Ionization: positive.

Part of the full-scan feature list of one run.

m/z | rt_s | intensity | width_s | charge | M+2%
169.979 | 599 | 2.3e1 | 4 | - | -
139.989 | 602 | 2.8e1 | 14 | - | -
112.016 | 603 | 7.1e1 | 97 | - | -
111.983 | 603 | 1.9e1 | 4 | - | -
141.963 | 604 | 5.2e1 | 11 | - | -
111.988 | 604 | 2.2e1 | 6 | - | -
437.188 | 604 | 1.4e1 | 5 | - | -
416.210 | 606 | 3.3e1 | 3 | - | -
460.268 | 607 | 7.0e1 | 6 | - | -
461.264 | 607 | 2.0e1 | 6 | - | -
119.088 | 607 | 1.5e1 | 5 | - | -
140.996 | 607 | 1.3e1 | 14 | - | -
186.959 | 608 | 5.0e1 | 10 | - | -
111.986 | 608 | 1.7e1 | 4 | - | -
100.010 | 608 | 1.2e1 | 2 | - | -
100.508 | 609 | 2.9e1 | 47 | - | -
169.973 | 609 | 1.6e1 | 3 | - | -
115.963 | 609 | 2.2e1 | 3 | - | -
319.298 | 609 | 1.7e1 | 5 | - | -
143.963 | 609 | 1.5e1 | 3 | - | -
159.972 | 609 | 1.5e1 | 5 | - | -
112.518 | 610 | 1.2e1 | 8 | - | -
241.889 | 610 | 1.8e1 | 9 | - | -
346.289 | 611 | 5.7e1 | 4 | - | -
184.982 | 611 | 2.1e1 | 8 | 1 | -
182.978 | 611 | 2.1e1 | 4 | - | -
360.308 | 612 | 4.6e1 | 6 | - | -
139.990 | 612 | 2.7e1 | 6 | - | -
337.236 | 612 | 4.6e1 | 5 | - | -
110.018 | 612 | 3.3e1 | 87 | - | -
293.214 | 612 | 1.5e1 | 3 | - | -
135.116 | 613 | 3.0e1 | 11 | - | -
156.996 | 614 | 1.3e1 | 5 | - | -
141.961 | 614 | 4.1e1 | 4 | - | -
111.521 | 614 | 2.4e1 | 8 | - | -
169.981 | 614 | 1.3e1 | 3 | - | -
1033.522 | 615 | 2.7e1 | 4 | - | -
241.884 | 615 | 1.5e1 | 7 | - | -
271.059 | 615 | 1.4e1 | 6 | - | -
253.051 | 615 | 1.3e1 | 4 | - | -
110.016 | 616 | 3.0e1 | 4 | - | -
360.312 | 617 | 5.3e1 | 5 | - | -
346.300 | 618 | 6.8e1 | 7 | - | -
346.294 | 619 | 5.3e1 | 5 | - | -
115.965 | 619 | 2.2e1 | 8 | - | -
297.241 | 619 | 2.0e1 | 6 | - | -
369.146 | 619 | 2.4e1 | 5 | - | -
571.240 | 620 | 5.3e1 | 4 | - | -
715.329 | 620 | 4.9e1 | 3 | - | -
678.383 | 620 | 4.9e1 | 5 | - | -
366.652 | 620 | 4.5e1 | 4 | - | -
615.299 | 620 | 2.9e1 | 6 | - | -
1068.978 | 620 | 2.0e1 | 2 | - | -
243.210 | 621 | 4.9e1 | 5 | - | -
1043.006 | 621 | 4.8e1 | 3 | 2 | -
355.278 | 621 | 4.4e1 | 4 | - | -
733.286 | 621 | 4.3e1 | 4 | - | -
1407.639 | 621 | 3.4e1 | 3 | - | -
1045.522 | 621 | 2.8e1 | 3 | - | -
728.287 | 621 | 2.4e1 | 4 | - | -
365.642 | 621 | 2.2e1 | 4 | - | -
569.234 | 621 | 5.7e1 | 5 | - | -
573.237 | 621 | 2.1e1 | 6 | 1 | -
286.121 | 621 | 1.6e1 | 4 | - | -
404.337 | 622 | 5.0e1 | 9 | - | -
229.147 | 622 | 1.4e1 | 4 | - | -
186.961 | 622 | 3.7e1 | 11 | - | -
158.002 | 624 | 2.5e1 | 7 | - | -
390.324 | 624 | 6.3e1 | 12 | - | -
139.986 | 624 | 2.7e1 | 5 | - | -
111.519 | 624 | 2.2e1 | 20 | - | -
130.009 | 625 | 1.5e1 | 7 | - | -
111.522 | 626 | 1.9e1 | 4 | - | -
143.957 | 626 | 1.9e1 | 7 | - | -
112.518 | 626 | 1.5e1 | 6 | - | -
1032.532 | 628 | 3.0e1 | 8 | - | -
336.259 | 628 | 3.0e1 | 4 | - | -
110.018 | 628 | 2.9e1 | 14 | - | -
182.978 | 628 | 1.8e1 | 3 | - | -
432.217 | 628 | 2.1e1 | 5 | - | -
128.953 | 629 | 3.5e1 | 9 | - | -
1033.521 | 629 | 2.3e1 | 4 | - | -
115.968 | 629 | 2.1e1 | 3 | - | -
139.992 | 630 | 2.7e1 | 3 | - | -
287.623 | 630 | 2.7e1 | 5 | - | -
287.122 | 630 | 1.6e1 | 5 | - | -
617.243 | 630 | 6.0e1 | 4 | - | -
240.100 | 630 | 3.4e1 | 4 | - | -
277.620 | 630 | 1.9e1 | 3 | - | -
143.960 | 630 | 1.9e1 | 5 | - | -
241.883 | 630 | 1.3e1 | 4 | - | -
184.986 | 631 | 2.4e1 | 9 | - | -
158.004 | 631 | 2.3e1 | 4 | - | -
541.292 | 631 | 1.7e1 | 4 | - | -
154.992 | 631 | 1.4e1 | 4 | - | -
111.986 | 633 | 1.8e1 | 3 | - | -
139.988 | 633 | 3.2e1 | 3 | - | -
154.985 | 633 | 1.7e1 | 4 | - | -
111.517 | 633 | 1.5e1 | 5 | - | -
460.266 | 633 | 1.2e1 | 5 | - | -
